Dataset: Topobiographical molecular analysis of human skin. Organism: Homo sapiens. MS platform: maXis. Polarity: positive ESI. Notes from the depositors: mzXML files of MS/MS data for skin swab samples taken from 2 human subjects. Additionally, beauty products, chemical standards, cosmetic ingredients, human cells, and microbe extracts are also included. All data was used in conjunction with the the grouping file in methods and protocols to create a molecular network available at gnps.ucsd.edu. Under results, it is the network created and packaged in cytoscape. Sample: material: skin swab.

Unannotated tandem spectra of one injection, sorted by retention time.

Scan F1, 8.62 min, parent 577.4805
ions = [(115.1106,26),(117.0898,16),(173.1534,39),(175.1335,9),(214.1549,5),(231.1951,26),(233.1737,14),(243.1733,8),(269.7199,27),(270.2212,5),(272.1971,9),(289.2363,5),(291.2180,5),(298.7388,16),(299.2426,14),(301.2189,7),(327.7607,9),(330.2393,5),(347.2832,6),(356.7789,7),(405.3162,5),(568.9342,100),(569.4361,76),(569.9383,26),(570.4380,10),(571.4099,30),(571.9148,16),(572.4207,5)]

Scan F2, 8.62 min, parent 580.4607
ions = [(115.1110,23),(117.0909,12),(173.1536,28),(174.1571,5),(175.1319,8),(214.1554,6),(231.1965,10),(232.1976,5),(233.1761,9),(243.1765,6),(269.7195,11),(270.2196,4),(289.2385,5),(298.7405,9),(299.2401,5),(301.2166,4),(327.7596,7),(328.2618,5),(330.2402,4),(347.2762,4),(356.7823,4),(405.3237,7),(568.9349,51),(569.4363,48),(569.9383,25),(570.4393,8),(571.4102,26),(571.9122,14),(572.4152,8),(577.4465,62),(577.9503,100),(578.4495,46),(578.9533,16)]

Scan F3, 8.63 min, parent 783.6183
ions = [(115.1121,7),(117.0908,10),(173.1544,16),(231.1945,9),(233.1748,6),(780.5943,98),(781.0952,100),(781.5978,64),(782.0983,26)]

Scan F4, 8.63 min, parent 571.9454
ions = [(115.1108,45),(117.0896,33),(173.1532,100),(174.1581,18),(175.1321,15),(185.1290,9),(214.1543,35),(215.1574,10),(231.1953,35),(232.1985,14),(233.1729,25),(241.1993,15),(243.1763,24),(244.1789,10),(269.7188,43),(270.2217,24),(272.1951,30),(272.7008,10),(289.2369,16),(298.7405,24),(299.2418,17),(299.7433,22),(301.2190,10),(301.7245,15),(327.7612,17),(330.2401,14),(347.2827,10),(349.2582,11),(365.2857,10),(405.3218,16),(463.3684,11),(555.4318,9),(568.9337,44),(569.4351,68),(569.9383,46),(570.4407,19)]

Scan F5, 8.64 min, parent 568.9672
ions = [(115.1116,37),(117.0906,27),(173.1532,100),(174.1579,10),(175.1319,22),(214.1556,13),(231.1953,37),(232.1961,14),(233.1756,24),(241.1994,7),(243.1755,19),(249.2066,7),(251.1856,8),(269.7183,49),(270.2202,18),(272.1960,19),(289.2379,14),(291.2148,15),(298.7408,32),(299.2429,8),(301.2174,8),(327.7614,18),(328.2637,12),(347.2787,16),(348.2809,6),(349.2577,5),(356.7824,11),(385.8015,8),(386.3096,5),(405.3224,9),(407.3001,8),(414.8173,6),(463.3621,9),(480.3930,5)]

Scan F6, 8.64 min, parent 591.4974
ions = [(115.1109,24),(231.2040,22),(234.1844,19),(249.1558,28),(265.2637,18),(269.2517,18),(301.2046,17),(312.7633,18),(380.7991,16),(385.7891,20),(388.2924,18),(570.4274,17),(571.5248,18),(579.3931,31),(579.8990,17),(580.4077,24),(582.9503,32),(583.4482,42),(587.9135,16),(588.0760,48),(588.4134,100),(588.7349,19),(588.9097,46),(589.4103,50),(589.5197,24),(589.9064,25)]

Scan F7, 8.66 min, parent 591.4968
ions = [(115.1108,11),(117.0904,16),(173.1521,68),(191.1868,10),(231.1954,39),(232.2041,18),(251.1636,12),(269.7216,11),(280.1948,14),(289.2441,18),(366.1419,14),(407.1122,10),(539.2735,12),(560.3533,11),(568.9290,20),(569.4383,23),(579.3913,18),(579.8980,32),(580.9094,17),(582.1058,11),(582.9525,58),(583.4525,52),(583.9508,37),(587.9147,46),(588.4116,100),(588.9084,68),(589.4149,21),(589.8727,30)]

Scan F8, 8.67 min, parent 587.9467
ions = [(115.1122,28),(117.0902,35),(118.0924,20),(173.1526,65),(231.1955,39),(251.1614,31),(289.2371,18),(322.9059,23),(463.3628,30),(568.9271,19),(579.3495,24),(579.3977,76),(579.9026,43),(580.4060,21),(581.0925,35),(582.9491,100),(583.4602,56),(583.9553,36),(584.4171,52),(584.7699,22),(584.9146,21),(585.4717,28),(586.0990,32),(586.4349,51)]

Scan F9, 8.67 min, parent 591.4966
ions = [(115.1118,22),(117.0910,21),(173.1542,61),(174.1588,10),(175.1313,10),(231.1957,17),(233.1680,17),(249.0459,10),(280.6875,11),(289.2366,9),(341.7811,11),(347.2792,11),(568.9315,31),(569.4374,17),(569.5158,9),(571.4200,9),(579.4036,12),(580.4039,9),(580.9048,14),(582.9501,63),(583.4504,55),(583.9558,27),(587.7590,12),(587.9130,52),(588.4106,100),(588.9151,57),(589.4037,48),(589.7390,18),(589.8808,12),(589.9119,10)]

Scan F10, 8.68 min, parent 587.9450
ions = [(115.1118,38),(117.0926,26),(173.1542,52),(231.1969,31),(243.1743,33),(247.0513,29),(272.1964,23),(278.2214,23),(280.1824,32),(299.2386,22),(309.2033,24),(579.1000,24),(579.3990,93),(579.9023,54),(580.4090,63),(580.7573,69),(580.9104,22),(581.0889,29),(582.9509,100),(583.4460,75),(584.4115,59),(584.9115,26),(584.9564,23),(585.4189,26),(586.0974,68),(586.4359,60)]

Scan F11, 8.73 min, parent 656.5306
ions = [(99.0797,27),(117.0901,33),(151.1479,27),(175.1308,26),(217.1749,29),(237.0499,30),(258.0790,26),(261.7158,37),(269.0819,27),(291.2167,26),(291.7225,33),(309.2348,34),(309.2767,26),(335.9062,34),(339.1021,30),(348.9626,30),(367.2611,33),(377.7865,29),(411.2664,34),(438.2741,29),(487.3100,32),(511.8915,29),(582.4026,100),(582.9039,52),(583.3246,32),(583.4008,32),(616.4055,33),(617.3472,29),(647.9841,34),(649.4734,38),(649.8433,29),(653.8887,32),(653.9630,52),(654.3579,29),(654.4597,45),(654.8679,52)]

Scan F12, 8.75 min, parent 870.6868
ions = [(115.1118,11),(117.0920,14),(173.1547,23),(174.1539,8),(175.1311,4),(231.1942,14),(233.1723,12),(290.2370,5),(291.2135,5),(429.2854,5),(867.6552,96),(868.1569,100),(868.6600,55),(869.1589,26)]

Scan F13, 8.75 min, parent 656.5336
ions = [(115.0753,42),(117.0963,42),(157.1210,88),(158.1217,38),(177.1286,37),(195.1755,37),(231.2060,38),(233.1734,32),(267.2456,35),(271.2190,37),(291.2182,33),(293.2116,33),(332.2504,37),(339.2778,37),(345.2658,33),(351.2354,33),(411.2583,33),(451.3900,38),(540.4003,35),(561.4783,38),(582.4040,38),(582.4509,42),(583.3912,32),(647.9754,63),(648.4743,93),(649.5289,38),(650.4515,100),(651.6537,35),(654.5351,33),(654.9568,35)]

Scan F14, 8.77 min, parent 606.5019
ions = [(117.0908,64),(173.1519,46),(174.1601,17),(231.1987,20),(232.2169,19),(234.1702,14),(244.1580,23),(270.2198,17),(299.2409,17),(301.2148,14),(312.2699,14),(328.2617,16),(330.7592,17),(414.8055,18),(439.8197,15),(472.8609,20),(503.3093,14),(505.3453,16),(542.8990,16),(557.4343,18),(561.3984,20),(568.9346,15),(569.4351,25),(590.5689,16),(594.8428,15),(594.9398,15),(597.9525,100),(598.0620,18),(598.4529,70),(598.9583,35),(599.1516,19),(600.4273,34),(600.9243,27),(602.9291,15),(604.9666,17)]

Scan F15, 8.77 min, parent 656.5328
ions = [(93.0705,44),(157.1212,40),(184.8896,38),(186.1282,52),(200.8604,40),(215.1608,58),(215.1901,40),(217.1837,50),(233.1714,100),(234.1751,40),(268.0882,54),(270.2563,46),(270.7216,40),(273.2068,40),(285.1854,38),(288.1847,48),(291.2133,50),(349.2784,38),(366.2902,40),(377.7750,46),(384.3376,38),(386.2655,44),(390.3006,42),(407.2966,38),(467.3046,48),(467.6571,40),(469.3268,38),(535.3469,38),(572.9180,42),(592.3143,42),(647.9786,62),(648.5043,38),(648.9884,42),(650.9597,42),(653.9647,83),(654.4695,63)]

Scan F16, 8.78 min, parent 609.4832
ions = [(115.0742,5),(115.1118,12),(117.0893,4),(173.1534,18),(175.1318,5),(214.1557,5),(231.1949,13),(232.1967,4),(233.1729,7),(243.1790,5),(269.7235,6),(272.1982,7),(278.7191,4),(298.7425,11),(301.2203,9),(487.3188,5),(597.9553,25),(598.0328,5),(598.4552,17),(598.9568,18),(599.4601,5),(599.9549,4),(600.4339,17),(600.9309,4),(601.4375,4),(606.4679,85),(606.9697,100),(607.0613,5),(607.4716,58),(607.9730,14)]

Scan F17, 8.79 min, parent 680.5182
ions = [(116.0766,6),(117.0899,9),(133.1032,5),(139.9134,5),(199.1761,5),(251.0433,8),(287.9857,5),(291.2167,5),(307.1048,11),(321.2788,5),(327.0777,26),(328.0816,11),(332.0730,5),(337.1052,6),(338.1098,7),(363.1843,9),(365.1352,12),(366.1394,5),(378.0610,6),(383.1405,30),(384.1440,15),(434.3041,5),(439.2081,46),(440.2070,9),(441.2048,9),(495.2661,13),(496.2739,15),(607.3959,12),(611.4189,6),(663.4543,100),(664.4595,32),(665.4565,12),(666.4676,7),(667.4616,5),(672.4790,5),(674.7856,6)]

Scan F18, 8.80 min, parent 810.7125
ions = [(145.1222,100),(146.1255,24),(217.1786,28),(255.2327,7),(256.2349,6),(257.2397,4),(289.2361,86),(290.2421,18),(299.7329,6),(334.9377,5),(337.2668,5),(350.1893,5),(361.2950,22),(362.2865,9),(365.1352,6),(391.9639,4),(433.3490,22),(434.3557,10),(458.0334,6),(477.3505,5),(498.8656,4),(505.4122,10),(506.4116,4),(577.4646,14),(578.4802,9),(604.9079,5),(650.1577,4),(702.8358,4),(721.5965,4),(722.5998,5),(726.6740,4),(793.6368,29),(794.6472,12),(795.6531,5),(807.6243,7),(808.6328,5)]

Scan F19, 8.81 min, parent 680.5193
ions = [(99.0658,5),(143.1014,5),(185.8896,5),(213.1534,5),(251.0477,5),(259.1949,5),(269.0656,5),(326.1866,5),(327.0793,38),(328.0801,14),(329.0872,5),(337.1081,11),(338.1084,7),(359.7559,5),(365.1388,18),(366.1352,8),(367.1578,5),(383.1403,31),(384.1450,20),(401.1490,5),(439.1998,39),(440.2063,7),(441.2108,5),(459.2852,6),(495.2647,28),(496.2603,6),(503.3718,7),(521.8990,5),(551.3280,8),(595.7354,5),(607.3885,14),(611.4092,10),(663.4509,100),(664.4536,41),(665.4754,15),(678.3591,5)]

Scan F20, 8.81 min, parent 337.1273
ions = [(166.9904,100),(296.3282,86),(301.1424,95),(320.2853,95)]

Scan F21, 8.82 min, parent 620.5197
ions = [(115.1118,65),(117.0887,25),(141.1130,39),(185.1342,29),(208.9281,25),(223.1368,27),(243.1713,28),(270.2215,34),(311.3012,23),(337.1088,29),(463.4663,30),(543.4277,27),(554.4065,34),(567.9231,30),(582.9266,30),(594.7657,27),(598.9720,28),(608.4247,24),(608.9393,26),(609.9436,33),(611.9810,65),(612.4649,60),(612.9714,26),(616.9292,38),(617.4334,68),(617.5130,67),(617.5948,25),(617.9299,100),(618.2966,30),(618.3927,26),(618.4323,62),(618.9500,28)]

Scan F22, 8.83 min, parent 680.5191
ions = [(115.1127,5),(145.1214,7),(173.1596,5),(175.1315,5),(204.1566,5),(217.1913,6),(224.1715,10),(258.1814,6),(261.7106,6),(288.1917,5),(307.1083,9),(311.2907,6),(327.0785,29),(328.0813,8),(329.0874,7),(337.0992,24),(363.1838,6),(365.1319,19),(366.1374,6),(383.1422,50),(384.1408,20),(438.4368,5),(439.2028,54),(440.2060,15),(441.2133,9),(447.3129,5),(482.8440,5),(495.2675,21),(496.2672,17),(552.3066,5),(607.3882,12),(608.3906,7),(611.4420,5),(663.4529,100),(664.4542,59),(665.4470,16)]

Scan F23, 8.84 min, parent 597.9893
ions = [(101.0932,6),(115.1114,33),(116.1159,7),(117.0909,27),(159.1368,9),(173.1539,100),(174.1576,11),(175.1317,11),(214.1551,19),(231.1960,42),(232.1994,8),(233.1747,30),(241.2016,15),(243.1774,24),(251.1839,11),(269.7193,38),(270.2206,19),(272.1978,12),(272.6953,7),(289.2383,11),(290.2383,6),(291.2162,11),(298.7402,50),(299.2425,16),(301.2177,14),(309.2252,8),(327.7603,21),(328.2618,8),(328.7646,7),(330.2416,12),(330.7411,7),(347.2801,8),(356.7817,11),(385.8078,6),(405.3231,11)]

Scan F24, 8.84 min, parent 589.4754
ions = [(115.1112,23),(117.0900,37),(118.0936,8),(173.1543,100),(174.1566,8),(175.1335,31),(203.1642,16),(214.1571,10),(231.1960,27),(232.1969,13),(233.1747,42),(243.1785,8),(291.2162,40),(292.2115,7),(347.2773,10),(349.2602,17),(350.2559,6),(407.3034,16),(465.3433,12),(523.3804,9),(542.4007,7),(580.4210,7),(580.7604,11),(581.1003,6),(582.4080,16),(582.7488,7),(582.9511,8),(583.0779,7),(586.1021,8),(586.4378,13),(586.7717,12),(587.1008,8),(587.3249,11),(587.7584,18)]

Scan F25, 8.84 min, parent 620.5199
ions = [(117.0911,21),(173.1527,66),(175.1306,19),(231.1976,28),(272.2026,15),(281.6981,18),(330.2284,15),(347.2747,20),(350.7816,15),(405.3175,18),(466.8628,15),(505.3103,14),(589.7488,15),(597.9520,18),(598.4616,15),(609.4137,19),(611.9679,35),(612.4798,54),(612.9770,23),(616.4742,15),(616.9355,37),(617.4343,100),(617.7946,22),(617.9370,75),(618.4389,94)]

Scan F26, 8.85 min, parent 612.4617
ions = [(115.1117,5),(173.1537,8),(214.1559,9),(231.1958,4),(243.1766,9),(600.4339,8),(600.9354,12),(601.4355,6),(608.9475,70),(609.4493,100),(609.9514,57),(610.4525,23),(610.9532,4)]

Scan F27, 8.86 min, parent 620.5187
ions = [(115.1104,33),(117.0895,36),(173.1541,72),(175.1315,13),(231.1900,15),(289.2390,11),(298.7414,11),(356.7812,15),(559.3692,10),(597.9442,16),(598.9527,12),(608.4080,14),(608.9255,22),(611.9713,32),(612.4706,58),(612.9747,26),(613.4711,14),(616.0543,10),(616.9368,43),(617.4370,100),(617.9341,79),(618.4333,53),(618.9059,14),(618.9397,16)]

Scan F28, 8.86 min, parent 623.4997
ions = [(117.0922,9),(173.1545,7),(597.9572,10),(611.9771,8),(612.4725,12),(612.9740,4),(619.9098,7),(620.4142,7),(620.4844,91),(620.9870,100),(621.4874,50),(621.9926,21)]

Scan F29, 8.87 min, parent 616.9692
ions = [(115.1101,68),(173.1539,61),(231.1947,41),(280.1800,26),(337.1086,18),(338.2292,21),(347.2787,24),(365.1396,17),(376.2464,16),(597.9493,42),(598.4546,27),(604.9619,21),(608.4232,49),(608.9205,94),(609.4168,17),(609.9230,23),(611.9695,91),(612.4669,34),(612.9296,29),(612.9887,22),(613.4315,100),(613.9298,33),(613.9854,18)]

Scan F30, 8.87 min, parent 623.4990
ions = [(173.1525,10),(231.1920,4),(233.1756,4),(597.9552,8),(600.9305,4),(611.9700,13),(612.4770,8),(619.9100,12),(620.4120,13),(620.4854,86),(620.9138,12),(620.9863,100),(621.4863,46),(621.9889,24)]

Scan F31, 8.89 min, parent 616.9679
ions = [(115.1111,100),(117.0915,69),(173.1527,74),(231.1949,65),(249.0582,23),(251.1645,24),(280.1834,33),(289.2332,32),(425.2884,29),(597.9490,33),(608.4182,84),(608.9204,93),(609.4216,31),(609.9169,28),(611.9688,77),(612.4711,67),(612.9305,47),(613.4326,98),(613.9379,47),(614.4454,31),(614.9755,21)]

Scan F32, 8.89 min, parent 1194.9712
ions = [(115.0753,37),(115.1096,44),(116.1152,58),(117.0898,77),(173.1532,100),(174.1540,53),(231.1983,100),(289.2402,53),(481.3814,53),(611.4129,81),(1177.8912,33),(1182.4240,44),(1193.3464,67)]

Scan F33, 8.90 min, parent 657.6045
ions = [(116.0681,9),(117.0899,9),(137.1312,9),(138.0991,8),(139.1103,7),(145.0870,7),(175.1366,7),(177.1631,8),(224.8804,7),(241.2157,7),(265.2604,9),(294.2033,9),(297.0097,7),(311.2870,7),(320.0079,7),(339.2883,100),(340.2888,35),(357.2985,20),(358.3018,8),(365.2750,8),(460.9827,9),(593.2487,7),(593.8918,8),(596.3770,11),(603.5326,47),(604.5405,12),(605.5405,17),(608.4240,8),(610.4122,14),(611.4298,15),(611.9237,18),(612.4279,31),(621.5494,14),(622.5535,9),(625.9478,10),(639.5466,14)]

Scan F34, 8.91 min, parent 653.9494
ions = [(116.1152,9),(121.0993,9),(233.1845,8),(264.0734,9),(286.2811,15),(305.0850,13),(337.1021,14),(338.1069,8),(339.2894,30),(340.2895,9),(454.2164,8),(454.7589,10),(573.4292,27),(581.4537,8),(594.9109,8),(597.9504,10),(603.5259,12),(611.4234,100),(611.8126,8),(611.9267,47),(611.9744,8),(612.4296,15),(619.4224,12),(620.4190,8),(626.9232,8),(628.4064,11),(628.8837,10),(629.3878,17),(629.8986,8),(630.3927,10),(639.5487,14),(640.6975,10),(650.4801,8),(651.4655,12),(651.5641,19),(651.9182,10)]

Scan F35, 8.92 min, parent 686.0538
ions = [(107.9682,31),(117.0986,38),(141.1225,48),(157.1226,64),(158.1244,33),(175.1367,38),(217.1634,31),(234.1784,33),(290.7302,33),(291.7397,34),(337.1173,38),(503.3008,31),(528.3414,36),(604.0773,34),(608.9492,59),(611.4265,100),(611.9334,83),(612.4327,62),(612.9191,34),(640.4109,36),(646.3868,33),(661.8291,34),(665.4586,59),(670.8204,34),(675.4990,38),(676.9946,94),(680.5568,44),(681.6360,38),(682.9749,80),(683.3831,48),(683.4926,70),(683.9982,42),(684.3840,39),(684.5109,41)]

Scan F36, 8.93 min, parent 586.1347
ions = [(101.0963,7),(115.0772,8),(115.1113,28),(117.0916,38),(173.1538,100),(174.1516,7),(175.1324,36),(203.1643,7),(204.1523,9),(231.1948,25),(233.1742,29),(261.2079,9),(269.7162,12),(289.2372,12),(291.2154,25),(301.2194,7),(347.2770,7),(349.2553,20),(407.2992,21),(409.3028,6),(425.3050,6),(465.3434,16),(474.3487,7),(523.3867,11),(578.7880,6),(579.4333,8),(580.4222,12),(580.7585,15),(581.4246,14),(582.4054,7),(584.4345,7)]

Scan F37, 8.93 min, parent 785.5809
ions = [(115.1129,6),(173.1535,8),(781.5967,14),(782.1011,7),(782.5992,5),(783.0721,100),(783.5749,100),(784.0756,45)]

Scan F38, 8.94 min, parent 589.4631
ions = [(115.0743,6),(115.1112,25),(117.0904,33),(173.1534,100),(174.1567,7),(175.1336,35),(203.1653,7),(214.1554,7),(231.1950,44),(232.1967,7),(233.1746,31),(235.1782,7),(289.2325,8),(291.2160,33),(291.7243,6),(330.2387,6),(349.2598,22),(407.2978,16),(408.2999,7),(465.3388,11),(523.3840,8),(532.3932,8),(580.4249,6),(581.0868,12),(581.4243,13),(582.0717,9),(586.1103,8),(586.4354,12),(586.7792,10),(587.1035,7),(587.7446,12)]

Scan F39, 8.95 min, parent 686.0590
ions = [(117.0899,45),(157.1224,100),(158.1243,45),(158.9680,49),(189.1238,45),(249.1131,40),(269.1766,47),(281.0140,36),(295.1931,45),(306.8098,49),(348.8773,36),(439.8156,38),(459.2938,38),(539.3981,44),(543.3533,56),(559.1490,47),(611.4291,98),(611.9336,69),(620.4040,36),(629.3896,42),(653.9104,38),(668.5099,36),(677.4977,67),(677.9949,58),(680.9818,38),(682.5372,38),(683.5051,56)]

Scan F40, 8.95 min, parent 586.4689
ions = [(115.0736,12),(115.1108,24),(117.0901,54),(157.1197,12),(173.1534,100),(175.1340,52),(231.1942,41),(233.1729,73),(241.2025,15),(243.1772,17),(291.2144,16),(292.2206,14),(298.7386,24),(319.2508,13),(349.2576,16),(407.3009,42),(465.3368,18),(541.3970,13),(543.3887,13),(578.7781,12),(579.1019,36),(579.7830,26),(580.4224,41),(580.7581,38),(581.0917,20),(582.4122,12),(584.4481,34),(584.7784,14)]
